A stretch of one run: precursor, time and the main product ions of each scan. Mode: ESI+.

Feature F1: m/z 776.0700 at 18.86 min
<pre>
223.0616 | 21
225.0407 | 17
239.0926 | 4
268.9758 | 6
285.0068 | 62
286.0061 | 12
287.0041 | 5
299.0583 | 74
300.0603 | 17
303.0169 | 8
309.2748 | 60
310.2786 | 16
355.0659 | 100
356.0664 | 34
357.0633 | 13
359.0248 | 77
360.0257 | 24
361.0207 | 6
373.0778 | 6
429.0866 | 5
565.8965 | 4
593.7950 | 3
</pre>

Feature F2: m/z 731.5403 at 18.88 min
<pre>
109.1004 | 6
135.1154 | 4
184.0715 | 18
294.1620 | 3
309.2760 | 100
310.2788 | 20
591.5255 | 12
</pre>

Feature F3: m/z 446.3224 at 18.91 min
<pre>
57.0703 | 7
71.0856 | 6
73.0285 | 4
73.0468 | 2
82.9891 | 10
85.1011 | 4
91.0572 | 9
167.0538 | 5
337.2130 | 100
338.2166 | 25
339.2199 | 2
</pre>

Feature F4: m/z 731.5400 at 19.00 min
<pre>
133.0841 | 4
184.0723 | 7
200.7748 | 4
218.7685 | 3
257.7462 | 3
309.2756 | 100
310.2791 | 30
436.0319 | 4
591.5300 | 14
675.7061 | 4
</pre>

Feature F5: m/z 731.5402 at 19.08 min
<pre>
109.1003 | 4
117.1476 | 3
121.1007 | 3
133.0846 | 5
184.0717 | 13
208.1624 | 3
309.2757 | 100
310.2787 | 27
340.6998 | 3
351.8064 | 3
</pre>

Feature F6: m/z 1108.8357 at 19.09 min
<pre>
80.9577 | 5
92.0378 | 15
95.0850 | 12
281.2439 | 8
283.2605 | 100
307.2601 | 8
309.2776 | 10
899.0760 | 8
1038.4384 | 8
</pre>

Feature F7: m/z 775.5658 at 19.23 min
<pre>
133.0844 | 6
167.0537 | 3
225.0408 | 4
285.0065 | 12
299.0584 | 7
309.2758 | 100
310.2786 | 21
336.0529 | 4
355.0670 | 8
359.0256 | 13
755.1251 | 4
</pre>

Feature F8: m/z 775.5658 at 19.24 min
<pre>
133.0847 | 5
133.8816 | 3
223.0614 | 5
225.0408 | 3
285.0061 | 20
291.7307 | 3
299.0588 | 15
303.0152 | 3
309.2759 | 100
310.2788 | 22
355.0666 | 17
359.0242 | 8
360.0270 | 5
486.8908 | 4
621.5200 | 5
</pre>

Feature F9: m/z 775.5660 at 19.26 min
<pre>
127.1676 | 2
167.0543 | 4
223.0614 | 5
285.0060 | 8
299.0591 | 8
309.2756 | 100
310.2784 | 18
352.9480 | 3
355.0662 | 7
359.0249 | 18
543.5503 | 4
669.7633 | 6
</pre>

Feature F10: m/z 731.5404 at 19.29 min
<pre>
107.0064 | 2
109.1004 | 3
133.0849 | 9
184.0716 | 12
309.2757 | 100
310.2787 | 24
375.3761 | 2
</pre>

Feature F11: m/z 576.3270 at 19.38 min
<pre>
69.0334 | 3
119.0847 | 100
120.0879 | 14
133.0636 | 11
135.0797 | 3
263.1227 | 3
359.7104 | 2
424.8799 | 2
567.7238 | 3
</pre>

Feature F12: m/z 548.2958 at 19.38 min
<pre>
69.0336 | 4
83.0490 | 3
111.0435 | 3
119.0847 | 100
120.0880 | 11
133.0637 | 14
135.0792 | 2
263.1257 | 4
</pre>

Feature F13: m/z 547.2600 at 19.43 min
<pre>
194.0250 | 40
195.0819 | 22
222.9859 | 9
235.1464 | 6
239.1025 | 6
250.0870 | 28
263.1259 | 100
264.1280 | 8
280.0973 | 26
310.0533 | 79
311.0558 | 9
335.1515 | 19
344.0738 | 9
359.1090 | 7
388.1000 | 50
400.1348 | 31
444.1624 | 73
445.1618 | 33
446.1595 | 6
456.1963 | 21
474.1702 | 21
475.1736 | 17
</pre>

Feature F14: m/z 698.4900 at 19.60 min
<pre>
198.2410 | 3
205.8632 | 3
219.7878 | 4
260.0645 | 4
283.2604 | 100
284.2625 | 19
309.2760 | 85
310.2777 | 16
359.0265 | 6
</pre>

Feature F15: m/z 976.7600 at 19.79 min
<pre>
281.2457 | 8
283.2608 | 100
284.2639 | 5
297.7872 | 4
307.2605 | 20
309.2763 | 63
420.7130 | 5
604.3788 | 5
</pre>

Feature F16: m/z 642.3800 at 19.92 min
<pre>
181.0995 | 3
199.0766 | 2
211.0765 | 2
225.0918 | 11
243.1023 | 12
279.1385 | 3
283.2598 | 24
284.2634 | 8
293.1533 | 8
305.2445 | 3
307.2603 | 41
307.2923 | 3
308.2629 | 9
309.2756 | 100
310.2787 | 24
311.1643 | 7
311.2905 | 18
312.2940 | 3
315.1744 | 6
443.2171 | 3
461.2313 | 3
462.2303 | 3
</pre>

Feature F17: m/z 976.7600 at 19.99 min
<pre>
281.2446 | 7
283.2604 | 100
283.9517 | 4
284.2637 | 7
307.2601 | 16
308.2599 | 4
309.2757 | 47
621.7654 | 4
</pre>

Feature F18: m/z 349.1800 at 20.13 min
<pre>
133.0848 | 2
143.0511 | 6
151.0950 | 14
185.0613 | 100
186.0646 | 11
187.0556 | 5
349.1807 | 4
</pre>

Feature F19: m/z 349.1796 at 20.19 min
<pre>
143.0511 | 18
185.0613 | 100
186.0646 | 13
187.0560 | 5
</pre>

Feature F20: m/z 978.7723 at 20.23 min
<pre>
95.0850 | 7
135.1625 | 5
175.9805 | 5
191.7701 | 5
280.1949 | 6
283.2602 | 100
284.2630 | 29
307.2619 | 5
309.2752 | 41
</pre>

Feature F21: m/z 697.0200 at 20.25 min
<pre>
194.1210 | 4
196.8848 | 4
202.0867 | 4
205.0836 | 4
232.2336 | 4
266.9125 | 5
267.2652 | 27
282.7339 | 5
283.2598 | 100
284.2632 | 23
309.2756 | 90
310.2791 | 26
353.9828 | 5
395.3109 | 6
413.3227 | 20
415.0820 | 6
467.7196 | 6
</pre>

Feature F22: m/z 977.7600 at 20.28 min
<pre>
95.0853 | 7
125.9954 | 4
141.0402 | 4
242.9657 | 4
251.2790 | 5
281.2448 | 6
283.2605 | 100
284.2641 | 16
307.2617 | 6
309.2753 | 29
385.2433 | 5
387.4205 | 5
717.6801 | 6
</pre>

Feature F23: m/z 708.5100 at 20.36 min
<pre>
309.2750 | 26
439.1982 | 8
495.2620 | 100
496.2601 | 23
506.6566 | 6
551.3241 | 79
552.3259 | 37
553.3309 | 8
607.3870 | 26
</pre>

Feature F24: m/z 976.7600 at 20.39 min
<pre>
81.0699 | 7
92.0449 | 12
283.2606 | 100
284.2640 | 10
307.2588 | 11
309.2753 | 33
411.7535 | 7
465.1404 | 7
</pre>

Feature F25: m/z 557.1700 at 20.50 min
<pre>
73.0468 | 20
91.0571 | 100
92.0556 | 8
93.0539 | 8
167.0540 | 5
223.0615 | 37
224.0622 | 21
225.0405 | 26
225.0598 | 11
226.0409 | 16
227.0384 | 10
285.0066 | 33
286.0070 | 28
287.0042 | 24
288.0054 | 5
299.0586 | 28
300.0591 | 24
301.0565 | 20
303.0172 | 5
355.0668 | 8
356.0667 | 12
357.0650 | 11
</pre>

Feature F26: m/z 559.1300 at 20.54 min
<pre>
73.0469 | 13
91.0572 | 100
92.0562 | 5
93.0541 | 26
223.0607 | 16
224.0619 | 12
225.0406 | 18
225.0595 | 19
226.0403 | 14
227.0381 | 20
228.0391 | 5
285.0063 | 18
286.0069 | 27
287.0042 | 38
288.0061 | 20
289.0030 | 12
299.0588 | 7
300.0589 | 17
301.0577 | 23
302.0557 | 14
357.0674 | 7
358.0659 | 16
</pre>

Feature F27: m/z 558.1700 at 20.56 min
<pre>
73.0470 | 16
91.0572 | 100
92.0559 | 9
93.0539 | 17
223.0621 | 22
224.0623 | 15
225.0406 | 24
225.0597 | 17
226.0402 | 13
227.0377 | 18
270.9744 | 7
285.0066 | 24
286.0076 | 15
287.0045 | 39
288.0046 | 7
299.0587 | 25
300.0593 | 16
301.0564 | 28
305.0149 | 7
356.0681 | 8
357.0644 | 19
358.0648 | 7
</pre>

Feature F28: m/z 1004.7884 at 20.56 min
<pre>
81.0696 | 4
83.0853 | 4
95.0849 | 8
97.1011 | 3
242.2881 | 2
309.2758 | 100
310.2789 | 30
311.2816 | 3
584.5250 | 2
821.8497 | 3
851.0596 | 2
863.3837 | 2
</pre>

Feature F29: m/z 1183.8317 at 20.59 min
<pre>
95.0852 | 7
95.9633 | 5
174.8278 | 5
245.9466 | 5
309.2758 | 27
310.2783 | 7
382.0079 | 4
424.8341 | 5
1183.8335 | 100
</pre>

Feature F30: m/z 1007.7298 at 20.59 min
<pre>
81.0696 | 8
214.9615 | 5
309.2757 | 100
310.2789 | 52
311.2821 | 17
316.0424 | 5
351.1124 | 4
567.6450 | 5
569.8463 | 4
587.9257 | 5
624.2339 | 5
686.4000 | 5
914.8243 | 6
925.0894 | 6
1007.7248 | 54
</pre>

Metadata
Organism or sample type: Theonella swinhoei
Mass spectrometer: Q Exactive
Strain: yellow chemotype
Title: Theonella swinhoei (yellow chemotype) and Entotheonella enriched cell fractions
